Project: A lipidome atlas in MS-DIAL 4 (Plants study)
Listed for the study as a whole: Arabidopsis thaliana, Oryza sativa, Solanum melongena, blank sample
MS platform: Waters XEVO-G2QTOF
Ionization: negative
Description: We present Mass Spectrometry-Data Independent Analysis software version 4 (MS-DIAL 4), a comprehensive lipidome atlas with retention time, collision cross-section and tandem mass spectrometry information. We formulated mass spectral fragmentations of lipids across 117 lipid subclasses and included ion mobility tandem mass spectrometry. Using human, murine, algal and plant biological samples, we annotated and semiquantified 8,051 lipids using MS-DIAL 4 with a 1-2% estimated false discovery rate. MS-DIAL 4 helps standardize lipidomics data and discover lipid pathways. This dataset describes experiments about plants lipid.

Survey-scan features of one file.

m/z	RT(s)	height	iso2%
199.8096	558	2.4e2	-
669.4558	559	6.0e2	-
124.0525	559	4.5e2	-
697.4841	559	3.2e2	-
112.9860	559	2.8e2	-
197.8076	559	3.6e2	-
136.0517	559	3.2e2	-
110.0345	559	3.1e2	-
485.2854	559	2.9e2	-
322.7145	559	2.5e2	-
130.0420	560	2.5e2	-
146.9675	560	3.4e2	-
243.9525	560	2.6e2	-
150.0692	560	2.5e2	-
219.8480	561	4.7e2	-
110.0394	561	3.0e2	-
159.9772	561	4.6e2	-
148.0495	561	3.9e2	-
320.7183	561	3.2e2	-
937.5285	562	4.5e2	-
112.9997	562	2.5e2	-
142.8809	562	2.6e2	-
974.8069	563	4.2e2	-
672.4698	563	4.0e2	-
134.0342	563	3.6e2	-
670.4616	563	3.4e2	-
694.4561	563	2.8e2	-
245.9482	563	3.2e2	-
142.8836	563	2.8e2	-
116.9266	563	2.6e2	-
127.0528	563	4.0e2	-
112.9845	563	2.6e2	-
693.4603	564	4.3e2	-
255.8242	564	3.0e2	-
937.5477	564	4.8e2	-
231.9365	564	4.4e2	-
134.0390	564	6.3e2	-
974.8217	564	3.0e2	-
136.0499	565	4.0e2	-
322.7164	565	3.0e2	-
142.8821	565	2.9e2	-
696.4691	566	4.8e2	-
255.8171	566	4.4e2	-
938.5446	566	3.4e2	-
124.0569	566	3.4e2	-
219.8467	566	3.8e2	-
697.4847	566	3.6e2	-
139.0542	566	2.7e2	-
144.8820	566	5.3e2	-
231.9290	567	3.2e2	-
182.8339	567	4.0e2	-
195.8152	567	3.5e2	-
112.0384	567	2.8e2	-
257.8251	567	2.8e2	-
148.0525	568	3.3e2	-
156.9820	568	2.8e2	-
159.9808	568	2.9e2	-
102.9367	568	2.5e2	-
669.4531	568	6.4e2	-
693.4553	568	4.8e2	-
142.8858	568	3.5e2	-
255.8217	568	3.2e2	-
226.9012	568	2.6e2	-
162.8950	568	3.2e2	-
106.0418	569	6.0e2	-
231.9338	569	5.6e2	-
199.8050	569	2.6e2	-
148.0526	569	3.6e2	-
130.9938	569	3.5e2	-
127.0520	569	3.4e2	-
937.5324	569	5.8e2	-
320.7210	569	2.4e2	-
255.8258	570	4.7e2	-
137.0312	570	3.7e2	-
697.4756	570	5.8e2	-
112.9890	570	2.9e2	-
939.5394	570	2.8e2	-
693.4576	571	5.0e2	-
696.4588	571	4.4e2	-
819.5147	571	3.9e2	-
952.5285	571	3.5e2	-
187.9426	571	2.9e2	-
110.0378	571	2.7e2	-
257.8190	571	3.4e2	-
954.5367	572	2.4e2	-
159.9756	572	5.7e2	-
219.8462	572	3.4e2	-
134.0342	572	4.3e2	-
951.5168	572	5.8e2	-
136.0509	572	4.9e2	-
120.0564	573	2.6e2	-
101.9352	573	3.5e2	-
939.5333	573	2.9e2	-
144.8775	573	2.6e2	-
137.0270	573	2.5e2	-
224.8953	573	3.5e2	-
160.8900	573	2.8e2	-
322.7176	573	2.7e2	-
146.9660	574	3.8e2	-
192.8846	574	3.1e2	-
110.0337	574	2.5e2	-
148.0444	574	4.9e2	-
144.9249	574	2.7e2	-
485.2833	574	2.5e2	-
231.9349	574	2.5e2	-
231.9311	575	4.4e2	-
195.8086	575	3.9e2	-
197.8109	575	2.5e2	-
693.4497	575	4.3e2	-
697.4824	575	3.6e2	-
182.8393	575	2.9e2	-
224.9029	575	2.8e2	-
156.9815	575	2.5e2	-
672.4600	576	2.7e2	-
112.9834	576	3.1e2	-
101.9355	576	3.0e2	-
142.8821	576	2.7e2	-
124.0522	576	5.6e2	-
144.8817	577	5.5e2	-
134.0337	577	3.0e2	-
951.5162	577	5.5e2	-
144.9209	577	3.1e2	-
125.0358	577	2.8e2	-
669.4562	577	4.4e2	-
137.0087	577	3.4e2	-
231.9320	578	5.1e2	-
696.4694	578	4.1e2	-
122.0371	578	4.0e2	-
953.5329	578	2.8e2	-
322.7203	578	3.5e2	-
148.0539	579	3.6e2	-
137.0368	579	3.1e2	-
485.2814	579	2.9e2	-
693.4442	579	4.5e2	-
257.8234	579	3.5e2	-
697.4885	579	3.2e2	-
226.8993	579	2.5e2	-
123.0552	579	3.3e2	-
245.9532	579	2.5e2	-
106.0428	580	5.0e2	-
159.9778	580	5.3e2	-
134.0369	580	4.7e2	-
162.8939	580	3.4e2	-
112.9972	580	2.4e2	-
938.5378	580	4.9e2	-
187.9402	581	5.3e2	-
106.0400	581	5.0e2	-
938.5511	581	4.6e2	-
110.0382	581	3.9e2	-
691.4262	581	3.1e2	-
122.0346	581	2.9e2	-
130.9941	581	2.4e2	-
136.0520	581	4.2e2	-
952.5082	581	2.6e2	-
197.8092	582	4.4e2	-
219.8461	582	4.2e2	-
669.4591	582	4.7e2	-
112.9858	582	3.5e2	-
159.9760	582	5.0e2	-
142.8825	583	3.7e2	-
195.8123	583	3.7e2	-
377.2737	583	2.9e2	-
124.0507	583	4.4e2	-
672.4809	583	2.8e2	-
134.0328	583	5.7e2	-
696.4709	583	4.3e2	-
148.0525	583	2.5e2	-
951.5303	583	2.4e2	-
101.9349	584	5.2e2	-
123.0596	584	4.5e2	-
257.8205	584	2.8e2	-
937.5368	584	7.5e2	-
146.9654	584	3.6e2	-
110.0425	584	3.1e2	-
130.9907	584	2.6e2	-
160.9747	584	2.6e2	-
819.5444	584	2.8e2	-
221.8427	585	2.5e2	-
102.9341	585	3.2e2	-
187.9425	585	4.7e2	-
148.0561	585	3.4e2	-
156.9812	585	2.8e2	-
146.9667	585	4.6e2	-
226.9004	585	2.6e2	-
161.8935	585	2.4e2	-
197.8057	586	4.2e2	-
670.4487	586	2.4e2	-
257.8220	586	3.0e2	-
113.0375	586	2.9e2	-
255.8203	587	3.4e2	-
110.0458	587	2.7e2	-
144.8827	587	5.0e2	-
101.9337	587	3.3e2	-
673.4799	587	2.9e2	-
672.4803	588	3.4e2	-
144.8813	588	4.6e2	-
124.0544	588	6.2e2	-
110.0350	588	3.8e2	-
106.0423	588	5.3e2	-
134.0371	588	4.2e2	-
938.5393	588	3.6e2	-
136.0540	589	4.1e2	-
322.7166	589	3.5e2	-
130.0405	589	2.6e2	-
320.7162	589	2.5e2	-
221.8432	589	4.1e2	-
130.9934	589	3.6e2	-
150.0669	589	3.5e2	-
257.8238	589	3.4e2	-
231.9361	589	3.9e2	-
1003.8439	590	6.2e2	-
144.9273	590	2.7e2	-
693.4528	590	4.2e2	-
146.9647	591	2.8e2	-
125.0339	591	2.6e2	-
1004.8568	591	2.6e2	-
123.0569	591	4.6e2	-
102.9304	591	3.6e2	-
162.8937	591	2.8e2	-
231.9331	592	4.3e2	-
124.0490	592	4.6e2	-
697.4867	592	2.4e2	-
938.5270	593	3.7e2	-
673.4773	593	3.6e2	-
219.8477	593	2.9e2	-
137.0364	593	3.0e2	-
670.4500	593	2.8e2	-
110.0435	593	2.5e2	-
257.8201	593	4.2e2	-
101.9356	593	3.0e2	-
144.9238	594	3.3e2	-
937.5326	594	7.0e2	-
101.9320	594	3.6e2	-
148.0530	594	3.4e2	-
182.8349	594	3.0e2	-
226.8967	594	2.7e2	-
112.9860	595	3.2e2	-
939.5353	595	2.6e2	-
219.8432	595	4.4e2	-
159.9780	595	6.4e2	-
697.4856	595	3.7e2	-
106.0430	595	3.0e2	-
187.9413	596	4.1e2	-
245.9481	596	3.2e2	-
231.9300	596	2.8e2	-
485.2914	596	2.8e2	-
123.0570	596	3.6e2	-
322.7225	596	2.6e2	-
127.0514	597	4.8e2	-
101.9346	597	3.6e2	-
243.9544	597	2.4e2	-
144.8812	597	5.5e2	-
320.7151	597	3.3e2	-
187.9445	598	3.0e2	-
226.9006	598	2.9e2	-
501.1225	598	2.7e2	-
669.4533	598	7.2e2	-
110.0323	598	3.6e2	-
124.0519	598	5.8e2	-
101.9376	598	3.5e2	-
121.0396	598	3.2e2	-
673.4779	599	3.5e2	-
952.5225	599	2.9e2	-
102.9340	599	2.6e2	-
161.8905	599	2.6e2	-
696.4707	599	6.9e2	-
937.5221	599	3.9e2	-
694.4600	599	3.4e2	-
699.5025	599	2.4e2	-
144.8800	600	6.4e2	-
697.4789	600	5.8e2	-
1002.8775	600	3.8e2	-
734.4694	600	2.9e2	-
162.8948	600	3.0e2	-
142.8845	600	2.8e2	-
123.0552	600	3.9e2	-
144.9243	600	2.9e2	-
195.8105	600	2.7e2	-
136.0509	601	4.6e2	-
144.8841	601	4.1e2	-
102.9329	601	3.2e2	-
146.9661	601	5.0e2	-
322.7160	602	2.5e2	-
159.9755	602	4.3e2	-
219.8467	602	3.4e2	-
121.0304	602	2.4e2	-
226.9000	602	2.6e2	-
320.7149	602	2.5e2	-
150.0689	602	3.7e2	-
134.0388	602	3.3e2	-
130.9930	603	3.4e2	-
160.8896	603	3.3e2	-
182.8391	603	2.9e2	-
112.9861	603	2.4e2	-
255.8253	603	3.9e2	-
137.0343	603	3.2e2	-
670.4596	603	2.8e2	-
693.4550	603	7.0e2	-
106.0412	604	5.0e2	-
148.0519	604	4.0e2	-
201.9576	604	2.9e2	-
669.4490	604	8.0e2	-
673.4794	604	5.6e2	-
142.8842	604	3.4e2	-
245.9482	604	4.1e2	-
694.4464	604	3.1e2	-
110.0362	605	3.6e2	-
224.8996	605	2.9e2	-
672.4744	605	7.9e2	-
819.5189	605	6.6e2	-
134.0357	605	3.3e2	-
150.0661	605	3.2e2	-
698.4997	605	2.9e2	-
938.5314	606	7.5e2	-
112.9986	606	2.5e2	-
124.0525	606	6.9e2	-
699.4983	606	4.3e2	-
377.2739	606	3.2e2	-
101.9345	606	6.5e2	-
125.0358	606	3.4e2	-
107.0256	606	3.2e2	-
124.0492	607	6.5e2	-
219.8481	607	3.3e2	-
672.4650	607	6.4e2	-
123.0564	607	3.6e2	-
197.8065	607	3.3e2	-
142.8793	607	2.9e2	-
670.4515	607	2.7e2	-
127.0524	607	2.7e2	-
144.8823	608	4.4e2	-
245.9433	608	2.8e2	-
951.5132	608	5.9e2	-
485.2755	608	3.9e2	-
134.0384	608	2.9e2	-
940.5494	608	2.4e2	-
377.2691	608	3.4e2	-
130.9906	609	2.9e2	-
159.8911	609	2.5e2	-
142.8878	609	3.8e2	-
322.7141	609	3.1e2	-
257.8197	609	3.5e2	-
130.0416	609	2.8e2	-
221.8421	609	4.7e2	-
322.7220	610	4.7e2	-
939.5520	610	5.8e2	-
951.5276	610	5.3e2	-
150.0672	610	4.3e2	-
819.5346	610	4.3e2	-
142.8787	610	3.0e2	-
698.4810	610	2.6e2	-
197.8113	610	2.5e2	-
130.9945	610	2.5e2	-
187.9413	611	4.8e2	-
159.9772	611	6.8e2	-
137.0126	611	3.8e2	-
699.4986	611	3.0e2	-
696.4674	611	2.6e2	-
159.9736	612	4.4e2	-
245.9442	612	2.6e2	-
136.0521	612	5.2e2	-
142.8845	612	2.4e2	-
101.9340	612	3.5e2	-
377.2739	612	3.2e2	-
146.9649	613	3.5e2	-
320.7190	613	2.6e2	-
162.8954	613	2.6e2	-
121.0397	613	2.5e2	-
134.0379	613	3.1e2	-
694.4530	613	2.5e2	-
939.5251	613	5.0e2	-
127.0537	613	2.9e2	-
197.8098	614	3.4e2	-
136.0522	614	4.3e2	-
144.8828	614	3.9e2	-
106.0408	614	4.6e2	-
162.8955	615	3.0e2	-
673.4931	615	2.9e2	-
112.9939	615	2.8e2	-
697.4896	615	3.9e2	-
195.8121	615	3.1e2	-
809.5069	615	2.6e2	-
939.5216	616	5.9e2	-
322.7166	616	4.0e2	-
694.4621	616	3.0e2	-
144.9226	616	3.0e2	-
146.9671	616	2.9e2	-
485.2876	616	2.8e2	-
159.8938	616	2.6e2	-
160.8913	616	2.5e2	-
142.8827	616	3.6e2	-
377.2748	616	3.2e2	-
955.5341	616	2.7e2	-
952.5216	616	6.2e2	30
162.8921	617	2.9e2	-
226.8978	617	2.7e2	-
693.4543	617	4.4e2	-
110.0386	617	4.3e2	-
219.8495	617	3.9e2	-
161.8920	617	2.7e2	-
791.4945	617	2.5e2	-
